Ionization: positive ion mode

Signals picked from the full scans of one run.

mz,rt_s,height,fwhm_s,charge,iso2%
229.145,1050,4.5e1,13,-,-
623.638,1050,3.6e1,7,-,-
593.580,1050,3.4e1,4,-,-
581.582,1050,3.4e1,8,-,-
560.523,1050,3.2e1,15,-,-
658.634,1050,3.0e1,10,-,-
541.549,1050,2.1e1,4,-,-
584.620,1050,1.8e1,8,-,-
508.935,1050,1.7e1,4,-,-
620.614,1051,7.1e1,23,-,-
469.933,1051,4.3e1,4,-,-
638.668,1051,3.0e1,6,-,-
635.638,1051,2.8e1,8,-,-
700.667,1051,2.3e1,7,-,-
520.486,1051,2.2e1,9,-,-
581.589,1051,3.4e1,6,-,-
572.527,1051,2.3e1,3,-,-
552.555,1052,6.0e1,9,-,-
610.626,1052,4.7e1,6,-,-
540.545,1052,3.5e1,12,-,-
646.624,1052,3.4e1,7,-,-
678.688,1052,3.0e1,12,-,-
609.611,1052,3.0e1,6,-,-
586.547,1052,2.3e1,9,-,-
663.663,1052,2.0e1,6,-,-
636.639,1052,5.6e1,5,1,-
647.646,1052,3.0e1,5,-,-
537.520,1052,2.3e1,7,-,-
494.474,1052,1.8e1,3,-,-
698.701,1052,1.7e1,4,-,-
600.556,1053,2.7e1,9,-,-
560.516,1053,2.4e1,6,-,-
680.698,1053,2.4e1,5,-,-
569.590,1053,2.0e1,8,-,-
722.922,1053,1.7e1,8,-,-
592.584,1053,6.2e1,20,1,-
624.639,1053,4.8e1,4,-,-
538.533,1053,4.3e1,5,-,-
664.676,1053,3.5e1,3,-,-
574.532,1053,3.2e1,5,-,-
546.508,1053,2.1e1,4,-,-
661.660,1053,1.9e1,4,-,-
596.612,1054,5.1e1,17,-,-
650.663,1054,4.5e1,5,-,-
652.677,1054,2.1e1,6,-,-
679.697,1054,1.7e1,9,-,-
722.447,1054,1.6e1,6,-,-
564.558,1054,5.0e1,5,-,-
102.128,1054,3.5e1,15,-,-
616.580,1054,3.4e1,6,-,-
182.189,1054,3.2e1,5,-,-
217.111,1054,2.3e1,5,-,-
1221.771,1054,2.1e1,9,-,-
124.091,1054,1.6e1,6,-,-
548.519,1055,3.6e1,15,-,-
555.568,1055,1.7e1,4,-,-
579.565,1055,2.2e1,9,-,-
197.977,1055,1.9e1,10,-,-
618.611,1056,3.4e1,5,-,-
607.592,1056,2.9e1,5,-,-
688.670,1056,2.6e1,7,-,-
549.529,1056,1.8e1,6,-,-
462.854,1056,1.8e1,10,-,-
722.412,1056,1.7e1,3,-,-
105.956,1056,5.9e1,3,-,-
470.102,1056,4.8e1,3,-,-
326.879,1056,3.0e1,15,-,-
628.580,1056,1.8e1,7,-,-
186.150,1058,2.4e1,4,-,-
1222.750,1058,1.9e1,5,-,-
636.641,1058,3.6e1,4,-,-
658.633,1058,3.0e1,6,-,-
822.966,1058,1.9e1,6,-,-
421.331,1058,1.9e1,7,-,-
634.625,1059,4.6e1,6,-,-
560.524,1059,2.6e1,4,-,-
841.811,1059,2.3e1,11,-,-
614.563,1059,1.9e1,5,-,-
672.851,1059,1.9e1,6,-,-
624.646,1059,3.3e1,6,-,-
1518.727,1059,3.2e1,4,-,-
771.856,1059,2.8e1,9,-,-
1111.805,1059,2.4e1,3,-,-
584.614,1059,2.2e1,9,-,-
1550.656,1059,1.9e1,4,-,-
1052.829,1059,1.8e1,3,-,-
663.675,1059,1.8e1,6,-,-
1013.820,1060,4.7e1,9,-,-
1221.755,1060,3.9e1,5,-,-
1654.649,1060,1.9e1,5,-,-
469.928,1060,7.9e1,14,-,-
1382.742,1060,4.9e1,6,-,-
1074.765,1060,4.7e1,3,-,-
1142.737,1060,4.5e1,8,-,-
938.762,1060,4.4e1,7,-,-
567.895,1060,2.1e1,5,-,-
1110.797,1061,8.2e1,8,-,-
605.902,1061,6.2e1,13,-,-
870.780,1061,5.6e1,11,-,-
620.607,1061,4.8e1,5,-,-
1346.698,1061,2.8e1,4,-,-
510.505,1061,2.5e1,7,-,-
908.835,1061,2.1e1,5,-,-
645.603,1061,2.0e1,3,-,-
907.847,1061,1.9e1,5,-,-
1178.770,1061,6.5e1,5,-,-
537.917,1061,5.7e1,12,-,-
945.835,1061,5.6e1,11,-,-
1222.769,1061,3.7e1,5,1,-
622.448,1061,2.6e1,5,-,-
1144.762,1061,2.2e1,5,-,-
1043.822,1061,2.0e1,6,-,-
644.915,1061,1.7e1,5,-,-
1178.787,1062,7.2e1,8,-,-
809.863,1062,6.3e1,5,-,-
401.935,1062,4.8e1,6,-,-
1013.835,1062,4.4e1,9,-,-
1022.648,1062,3.8e1,6,-,-
609.454,1062,3.6e1,5,-,-
1450.708,1062,2.8e1,3,-,-
595.608,1062,2.4e1,4,-,-
718.867,1062,2.0e1,4,-,-
304.979,1062,1.7e1,5,-,-
688.695,1062,1.7e1,5,-,-
670.624,1062,1.6e1,5,-,-
802.795,1062,5.6e1,12,-,-
1246.773,1062,5.5e1,6,-,-
1006.764,1062,4.3e1,6,1,-
605.592,1062,3.0e1,3,-,-
242.925,1062,2.9e1,4,-,-
1346.727,1062,2.9e1,7,-,-
690.690,1062,2.5e1,9,-,-
649.656,1062,2.3e1,3,-,-
939.773,1062,2.3e1,5,-,-
598.828,1062,2.2e1,7,-,-
1383.749,1062,2.0e1,5,-,-
532.486,1062,1.7e1,4,-,-
877.853,1063,5.7e1,11,-,-
821.536,1063,5.4e1,4,-,-
734.814,1063,4.4e1,8,-,-
576.548,1063,4.3e1,7,-,-
676.671,1063,3.2e1,6,-,-
1210.727,1063,3.1e1,9,-,-
565.548,1063,2.1e1,4,-,-
512.525,1063,2.0e1,5,-,-
975.805,1063,1.9e1,4,-,-
642.591,1063,1.8e1,6,-,-
610.631,1063,5.2e1,10,-,-
608.622,1063,5.1e1,6,-,-
593.585,1063,3.6e1,8,-,-
538.529,1063,3.1e1,7,-,-
773.817,1063,2.9e1,10,-,-
607.609,1063,2.4e1,8,-,-
553.558,1063,2.4e1,6,-,-
1518.698,1063,2.3e1,5,-,-
990.798,1063,2.3e1,7,-,-
1008.797,1063,2.3e1,6,-,-
567.887,1063,2.2e1,7,-,-
572.527,1063,2.2e1,6,-,-
1415.696,1063,2.0e1,6,-,-
294.946,1063,1.9e1,4,-,-
780.876,1063,1.9e1,5,-,-
555.567,1063,1.8e1,5,-,-
1314.770,1064,6.2e1,8,-,-
632.618,1064,5.3e1,14,-,-
660.643,1064,4.2e1,14,1,-
630.591,1064,3.4e1,4,-,-
446.889,1064,3.0e1,7,-,-
1217.801,1064,2.9e1,6,-,-
635.881,1064,2.5e1,3,-,-
663.687,1064,1.8e1,3,-,-
664.679,1064,3.2e1,9,1,-
588.549,1064,3.0e1,12,-,-
508.490,1064,2.9e1,5,-,-
581.586,1064,2.6e1,5,-,-
651.670,1064,2.2e1,6,-,-
1618.663,1064,1.9e1,6,-,-
622.627,1065,5.6e1,9,-,-
938.775,1065,4.8e1,11,-,-
604.589,1065,4.7e1,9,-,-
636.649,1065,4.4e1,5,-,-
662.664,1065,3.7e1,7,-,-
524.516,1065,3.5e1,5,-,-
1414.672,1065,2.9e1,10,-,-
678.680,1065,2.9e1,4,-,-
635.645,1065,2.8e1,10,-,-
577.553,1065,2.7e1,4,-,-
619.598,1065,2.3e1,4,-,-
635.893,1065,2.2e1,5,-,-
591.570,1065,1.8e1,4,-,-
648.652,1065,5.2e1,7,1,-
568.580,1065,4.1e1,5,-,-
734.789,1065,4.1e1,5,-,-
554.562,1065,3.8e1,9,-,-
441.300,1065,3.8e1,4,-,-
646.635,1065,3.7e1,8,-,-
666.814,1065,3.6e1,3,-,-
431.922,1065,2.5e1,3,-,-
546.506,1065,2.4e1,10,-,-
786.815,1065,2.1e1,5,-,-
977.769,1065,2.0e1,6,-,-
1223.745,1065,1.7e1,6,-,-
673.894,1066,6.6e1,9,-,-
634.630,1066,5.8e1,6,-,-
636.634,1066,4.8e1,5,-,-
401.942,1066,4.7e1,3,-,-
596.614,1066,4.7e1,9,1,-
574.532,1066,2.9e1,8,-,-
530.840,1066,2.6e1,13,-,-
705.805,1066,2.4e1,3,-,-
620.614,1066,5.9e1,5,-,-
660.655,1066,4.1e1,4,-,-
684.635,1066,2.4e1,4,-,-
633.614,1066,2.4e1,3,-,-
642.602,1066,2.4e1,3,-,-
602.560,1067,3.5e1,6,-,-
512.517,1067,2.2e1,6,-,-
700.677,1067,2.0e1,8,-,-
494.472,1067,1.6e1,12,-,-
273.163,1068,3.4e1,4,-,-
550.536,1068,3.4e1,3,-,-
617.593,1068,1.9e1,3,-,-
413.271,1068,3.4e1,3,-,-
486.260,1068,2.9e1,6,-,-
672.635,1068,2.4e1,4,-,-
664.667,1069,4.4e1,3,-,-
102.033,1069,8.0e1,2,-,-
190.978,1069,5.2e1,2,-,-
101.009,1069,2.8e1,3,-,-
137.967,1070,6.3e1,5,-,-
156.991,1070,5.2e1,4,-,-
117.959,1070,4.7e1,4,-,-
399.822,1070,4.3e1,5,-,-
240.889,1070,3.7e1,3,-,-
516.736,1070,2.8e1,4,-,-
165.985,1070,8.3e1,7,-,-
284.913,1070,8.0e1,4,-,-
520.726,1071,3.6e1,3,-,-
124.959,1071,2.8e1,4,-,-
256.909,1072,5.4e1,4,-,-
328.893,1072,4.7e1,3,-,-
430.729,1072,1.6e1,5,-,-
280.918,1072,2.8e1,2,-,-
239.890,1073,7.5e1,4,-,-
353.837,1073,3.2e1,4,-,-
155.978,1073,3.2e1,5,-,-
342.809,1073,3.0e1,4,-,-
283.910,1073,2.8e1,8,-,-
254.917,1073,8.8e1,3,-,-
239.893,1073,8.4e1,6,-,-
341.811,1073,8.4e1,4,-,-
313.816,1073,7.9e1,3,-,-
396.745,1073,5.3e1,3,-,-
458.742,1073,3.5e1,3,-,-
397.741,1073,2.8e1,3,-,-
374.788,1073,2.7e1,2,-,-
312.811,1073,2.3e1,3,-,-
479.718,1073,2.2e1,6,-,-
491.711,1073,2.0e1,4,-,-
172.959,1074,6.8e1,3,-,-
131.931,1074,6.6e1,2,-,-
253.908,1074,5.7e1,5,-,-
174.961,1074,3.1e1,3,-,-
426.758,1074,3.0e1,3,-,-
271.891,1074,2.1e1,5,-,-
508.713,1074,1.8e1,6,-,-
176.975,1074,1.8e1,7,-,-
358.815,1075,4.8e1,5,-,-
145.930,1075,3.0e1,5,-,-
169.980,1075,6.6e1,10,-,-
156.970,1075,5.4e1,6,-,-
434.712,1075,2.7e1,4,-,-
109.021,1075,2.0e1,15,-,-
142.963,1076,6.4e1,3,-,-
408.785,1076,4.7e1,5,-,-
246.864,1076,3.4e1,5,-,-
171.995,1076,7.2e1,14,-,-
263.867,1077,2.2e1,5,-,-
131.966,1077,1.9e1,5,-,-
147.970,1077,6.6e1,10,-,-
110.522,1077,3.3e1,6,-,-
293.850,1078,2.9e1,4,-,-
350.865,1078,2.6e1,6,-,-
300.906,1078,2.6e1,6,-,-
260.875,1078,2.0e1,5,-,-
159.968,1078,5.9e1,25,-,-
236.948,1078,3.1e1,8,-,-
500.760,1078,2.2e1,6,-,-
414.747,1079,4.6e1,7,-,-
156.974,1079,3.9e1,4,-,-
210.927,1079,3.9e1,8,-,-
112.958,1079,3.5e1,4,-,-
184.979,1079,3.3e1,6,-,-
332.877,1079,1.7e1,8,-,-
149.953,1079,3.2e1,2,-,-
146.979,1079,2.1e1,10,-,-
185.963,1080,4.6e1,13,2,-
152.997,1080,2.3e1,5,-,-
249.389,1080,2.3e1,7,-,-
206.437,1080,2.0e1,7,-,-
145.984,1080,1.9e1,4,-,-
125.470,1081,2.3e1,12,-,-
117.936,1081,2.1e1,22,-,-
109.018,1081,1.8e1,5,-,-
334.878,1082,6.3e1,4,-,-
455.769,1082,3.2e1,11,-,-
144.985,1082,3.0e1,7,-,-
223.913,1082,2.9e1,12,-,-
386.832,1082,2.8e1,6,-,-
131.971,1082,2.8e1,12,-,-
133.972,1082,2.6e1,8,-,-
414.747,1083,4.6e1,7,-,-
259.887,1083,2.2e1,4,-,-
305.871,1084,4.4e1,6,-,-
165.449,1084,4.1e1,18,-,-
145.934,1084,2.4e1,8,-,-
408.791,1085,3.3e1,5,-,-
363.787,1085,1.9e1,4,-,-
503.758,1086,1.7e1,6,-,-
410.771,1087,3.3e1,6,-,-
210.927,1087,2.9e1,5,-,-
304.886,1087,2.7e1,5,-,-
293.849,1088,4.1e1,17,-,-
112.961,1088,3.5e1,6,-,-
453.780,1088,2.8e1,10,-,-
156.968,1088,2.1e1,11,-,-
287.894,1088,5.8e1,3,-,-
244.873,1088,2.0e1,5,-,-
386.832,1088,1.9e1,7,-,-
142.963,1089,5.9e1,9,-,-
310.853,1089,4.7e1,9,-,-
115.968,1090,3.5e1,16,-,-
408.785,1091,3.1e1,5,-,-
415.753,1091,1.9e1,7,-,-
145.930,1092,3.2e1,12,-,-
260.884,1092,1.8e1,7,-,-
165.451,1093,3.1e1,7,-,-
408.791,1093,3.0e1,12,-,-
186.961,1093,6.5e1,3,-,-
131.973,1093,2.1e1,5,-,-
169.981,1093,1.8e1,3,-,-
139.966,1094,7.0e1,27,-,-
145.934,1095,3.2e1,8,-,-
193.923,1096,5.5e1,17,1,-
111.974,1096,4.9e1,4,-,-
142.963,1096,6.9e1,20,-,-
363.790,1096,2.1e1,10,-,-
303.889,1097,2.0e1,3,-,-
115.965,1098,2.9e1,4,-,-
146.940,1100,1.7e1,7,-,-
143.962,1102,5.0e1,34,-,-
111.972,1102,3.8e1,4,-,-
111.020,1102,2.0e1,7,-,-
234.949,1102,2.6e1,3,-,-
154.991,1103,2.9e1,3,-,-
303.886,1104,1.6e1,5,-,-
100.934,1105,1.6e1,7,-,-
258.886,1106,6.0e1,4,-,-
146.944,1107,1.8e1,5,-,-
182.985,1107,4.0e1,5,-,-
145.931,1107,3.8e1,7,-,-
114.970,1108,3.0e1,9,-,-
154.978,1110,2.6e1,4,-,-
139.968,1111,4.5e1,12,-,-
128.953,1111,5.6e1,38,-,-
146.942,1112,2.1e1,3,-,-
159.967,1113,2.4e1,5,-,-
145.934,1115,4.8e1,12,-,-
408.789,1115,1.8e1,9,-,-
338.845,1116,1.9e1,5,-,-
246.863,1117,2.8e1,11,-,-
186.956,1118,3.5e1,10,-,-
163.943,1118,1.7e1,4,-,-
117.936,1119,3.5e1,18,-,-
100.933,1122,1.8e1,12,-,-
146.939,1122,2.8e1,15,-,-
114.967,1122,1.8e1,4,-,-
186.961,1123,3.3e1,7,-,-
163.946,1123,2.2e1,6,-,-
408.777,1124,2.0e1,6,-,-
159.966,1126,1.8e1,3,-,-
146.942,1127,2.5e1,5,-,-
100.931,1127,1.7e1,6,-,-
414.747,1129,1.8e1,4,-,-
145.932,1131,4.4e1,10,-,-
163.941,1131,1.9e1,7,-,-
107.955,1131,1.6e1,5,-,-
139.967,1132,2.4e1,7,-,-
107.951,1133,2.2e1,12,-,-
241.890,1136,1.7e1,4,-,-
163.944,1137,2.7e1,14,-,-
263.869,1137,2.0e1,7,-,-
114.963,1137,1.9e1,9,-,-
142.962,1138,2.6e1,22,-,-
107.955,1139,1.9e1,5,-,-
258.888,1140,2.5e1,19,-,-
139.965,1142,1.9e1,13,-,-
107.951,1143,2.5e1,5,-,-
146.939,1143,3.3e1,27,-,-
258.884,1143,2.4e1,4,-,-
107.955,1146,2.1e1,4,-,-
258.886,1148,2.2e1,4,-,-
186.957,1148,2.3e1,5,-,-
130.972,1149,3.2e1,4,-,-
145.934,1150,5.2e1,8,-,-
107.952,1150,3.0e1,12,-,-
163.942,1152,2.2e1,11,-,-
142.965,1153,2.0e1,10,-,-
130.969,1153,3.4e1,4,-,-
130.966,1155,3.4e1,2,-,-
186.960,1158,2.2e1,3,-,-
258.888,1160,1.7e1,4,-,-
146.938,1161,1.9e1,8,-,-
241.884,1162,1.8e1,3,-,-
